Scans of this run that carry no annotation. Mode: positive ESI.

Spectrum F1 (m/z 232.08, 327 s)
abundant [>30%]: 105.0338, 197.0119 | less abundant [5-30%]: 179.0012, 215.0223

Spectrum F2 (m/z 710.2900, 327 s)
abundant [>30%]: 365.1353, 366.1387, 367.1414, 368.1439 | less abundant [5-30%]: 105.0337, 163.0751

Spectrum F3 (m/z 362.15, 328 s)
abundant [>30%]: 105.0337, 163.0751 | less abundant [5-30%]: 106.0370, 164.0786, 165.0809, 179.0012, 197.0119 | low abundance [<5%]: 215.0222

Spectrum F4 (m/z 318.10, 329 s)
abundant [>30%]: 197.0118, 215.0223 | less abundant [5-30%]: 179.0012

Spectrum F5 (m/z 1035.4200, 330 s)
abundant [>30%]: 387.1502, 571.2391, 693.2756 | less abundant [5-30%]: 105.0337, 163.0750, 405.1606, 433.2405, 589.2497

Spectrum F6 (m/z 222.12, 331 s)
abundant [>30%]: 105.0338, 106.0371, 164.0786 | less abundant [5-30%]: 163.0752

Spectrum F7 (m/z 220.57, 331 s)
abundant [>30%]: 105.0338 | less abundant [5-30%]: 163.0751, 197.0119, 215.0225 | low abundance [<5%]: 179.0014

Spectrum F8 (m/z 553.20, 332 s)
abundant [>30%]: 333.0938, 431.1669, 553.2036 | low abundance [<5%]: 233.0781

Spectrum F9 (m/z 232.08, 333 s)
abundant [>30%]: 105.0337, 197.0119 | less abundant [5-30%]: 163.0751, 179.0013, 215.0223

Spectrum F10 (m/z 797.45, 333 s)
abundant [>30%]: 365.1348, 455.2241 | less abundant [5-30%]: 131.0699, 227.1270 | low abundance [<5%]: 117.0700, 125.0958, 133.0860, 189.1129, 210.1488, 399.1622, 483.5870, 591.4839, 753.4767

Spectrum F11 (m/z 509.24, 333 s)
abundant [>30%]: 105.0337, 163.0751, 381.1001, 503.1368 | less abundant [5-30%]: 197.0118, 240.0902, 301.0377, 301.1084, 319.0496, 399.1109, 504.1398 | low abundance [<5%]: 209.0645, 261.0778, 295.0845

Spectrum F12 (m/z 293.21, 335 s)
abundant [>30%]: 151.1115, 293.2097 | less abundant [5-30%]: 105.0701, 107.0858, 109.1014, 117.0697, 119.0855, 121.1013, 123.0806, 125.0961, 131.0854, 133.1010, 135.0803, 135.1167, 137.0959, 145.1010, 147.0804, 149.0959, 159.1167, 163.1114, 165.1268, 177.1271, 205.1223, 223.1325, 257.1891, 275.2003 | low abundance [<5%]: 161.0956, 247.2051

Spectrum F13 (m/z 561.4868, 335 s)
abundant [>30%]: 109.1013, 307.2627, 419.3872, 543.4760, 561.4865 | less abundant [5-30%]: 121.1012, 123.1168, 133.0859, 133.1010, 135.1167, 137.1323, 149.1321, 151.1477, 165.1633, 173.1323, 279.2317, 293.2469, 319.2623, 321.2783, 335.2939, 391.3560, 405.3719, 417.3774, 427.3552, 445.3620, 449.3614, 463.3774, 525.4649

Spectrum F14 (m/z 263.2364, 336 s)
abundant [>30%]: 109.1013, 123.1168, 245.2259, 263.2364 | less abundant [5-30%]: 105.0700, 107.0858, 119.0856, 121.1012, 133.1011, 135.1166, 137.1324, 147.1166, 149.1322, 151.1478, 161.1320, 163.1477, 165.1638, 175.1478, 177.1636, 179.1795, 189.1636, 199.0636, 203.1790, 217.0746, 219.2106 | low abundance [<5%]: 137.0960, 205.1943, 217.1944

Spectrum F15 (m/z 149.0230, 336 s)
abundant [>30%]: 149.0232 | less abundant [5-30%]: 105.0338, 121.0285 | low abundance [<5%]: 111.0442

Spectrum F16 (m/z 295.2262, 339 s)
abundant [>30%]: 105.0700, 107.0857, 133.1011, 147.1169, 149.1322, 151.1116, 161.1321, 277.2157 | less abundant [5-30%]: 109.0648, 109.1016, 119.0856, 121.1014, 123.0804, 123.1167, 125.0962, 135.0804, 135.1169, 137.0595, 163.1477, 165.1269, 167.1428, 171.1170, 175.1481, 179.1427, 231.2100, 241.1949, 249.2208, 259.2049

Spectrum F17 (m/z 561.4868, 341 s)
abundant [>30%]: 109.1014, 121.0648, 133.0858, 307.2624, 433.4026, 543.4765, 561.4879 | less abundant [5-30%]: 102.0679, 119.0859, 121.1012, 123.1169, 135.1168, 149.1324, 159.1165, 173.1321, 177.1119, 181.1221, 195.1373, 209.1530, 293.2472, 305.2456, 319.2618, 321.2776, 413.3388, 419.3881, 431.3952, 449.3627, 525.4665

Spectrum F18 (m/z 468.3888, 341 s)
abundant [>30%]: 133.0859 | less abundant [5-30%]: 111.1170, 177.1119, 283.1749 | low abundance [<5%]: 195.1226, 239.1478

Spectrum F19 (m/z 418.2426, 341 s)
abundant [>30%]: 141.0180, 159.0286, 169.0129, 187.0235, 215.0183 | less abundant [5-30%]: 123.0077, 225.0752, 243.0861, 271.0806

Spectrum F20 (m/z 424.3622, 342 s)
abundant [>30%]: 133.0858 | less abundant [5-30%]: 111.1171, 151.0965, 177.1119, 195.1226, 239.1485

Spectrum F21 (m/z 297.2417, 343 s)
abundant [>30%]: 109.1014, 123.1169, 169.1221, 279.2313 | less abundant [5-30%]: 105.0701, 107.0858, 113.0963, 119.0856, 121.1012, 125.0961, 127.1118, 131.0854, 133.1011, 135.1167, 137.1323, 141.1272, 147.1166, 149.1322, 153.1272, 155.1064, 161.1321, 163.1479, 167.1428, 173.1319, 243.2102, 251.2366, 261.2209, 297.2399

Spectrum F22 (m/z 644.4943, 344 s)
abundant [>30%]: 133.0858 | less abundant [5-30%]: 111.1171, 117.0911, 131.0701, 177.1119

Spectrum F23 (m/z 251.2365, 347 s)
abundant [>30%]: 109.1013, 169.1584, 251.2365 | less abundant [5-30%]: 107.0857, 121.1012, 123.1169, 135.1167, 141.1272, 151.1478 | low abundance [<5%]: 183.1742

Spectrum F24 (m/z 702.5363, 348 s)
abundant [>30%]: 133.0858 | less abundant [5-30%]: 111.1171, 117.0911, 177.1119, 335.1884, 353.1991, 371.2091 | low abundance [<5%]: 131.0703

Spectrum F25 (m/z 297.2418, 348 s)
abundant [>30%]: 153.1272, 183.1378 | less abundant [5-30%]: 107.0857, 109.1014, 121.1012, 123.1169, 135.1167, 137.1323, 141.1270, 149.0956, 149.1323, 151.1482, 169.1584, 233.2259, 243.2101, 251.2366, 261.2211, 279.2315 | low abundance [<5%]: 111.0808, 131.0853, 133.1010, 163.1112

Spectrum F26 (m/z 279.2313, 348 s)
abundant [>30%]: 107.0857, 109.1014, 121.1012, 135.1167, 153.1272 | less abundant [5-30%]: 111.0805, 119.0855, 123.1168, 131.0856, 133.1011, 135.0803, 137.1320, 145.1009, 147.1163, 149.0959, 149.1324, 151.1481, 159.1165, 163.1112, 173.1318, 181.1585, 183.1378, 219.2105, 233.2261, 243.2098, 251.2370, 261.2208, 279.2314

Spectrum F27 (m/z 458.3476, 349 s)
abundant [>30%]: 121.0648, 133.0858, 165.0908, 247.2053, 291.2311, 315.1797 | less abundant [5-30%]: 147.0802, 177.1118, 209.1169, 271.1539 | low abundance [<5%]: 149.0958, 227.1268

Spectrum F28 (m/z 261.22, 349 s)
abundant [>30%]: 243.2104, 261.2208 | less abundant [5-30%]: 105.0700, 107.0857, 109.1014, 119.0856, 121.1012, 123.1168, 131.0854, 133.1008, 135.1166, 145.1010, 147.1164, 149.0232, 149.0960, 149.1324, 159.1167, 161.1321, 163.1480, 173.1323, 177.1269, 177.1636, 187.1478, 233.2259 | low abundance [<5%]: 135.0800, 163.1113, 175.1478, 201.1632

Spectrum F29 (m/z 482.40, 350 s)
abundant [>30%]: 133.0859 | less abundant [5-30%]: 111.1170, 177.1120, 195.1224, 283.1747 | low abundance [<5%]: 239.1488

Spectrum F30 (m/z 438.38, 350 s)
abundant [>30%]: 133.0859, 239.1485 | less abundant [5-30%]: 151.0963, 177.1119, 195.1225 | low abundance [<5%]: 111.1170

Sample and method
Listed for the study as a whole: Homo sapiens, Felis catus
MS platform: qExactive
Extract: 70% methanol swab extract
Method: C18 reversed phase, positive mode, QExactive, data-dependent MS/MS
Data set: Fermentation Festival Samples GNPS
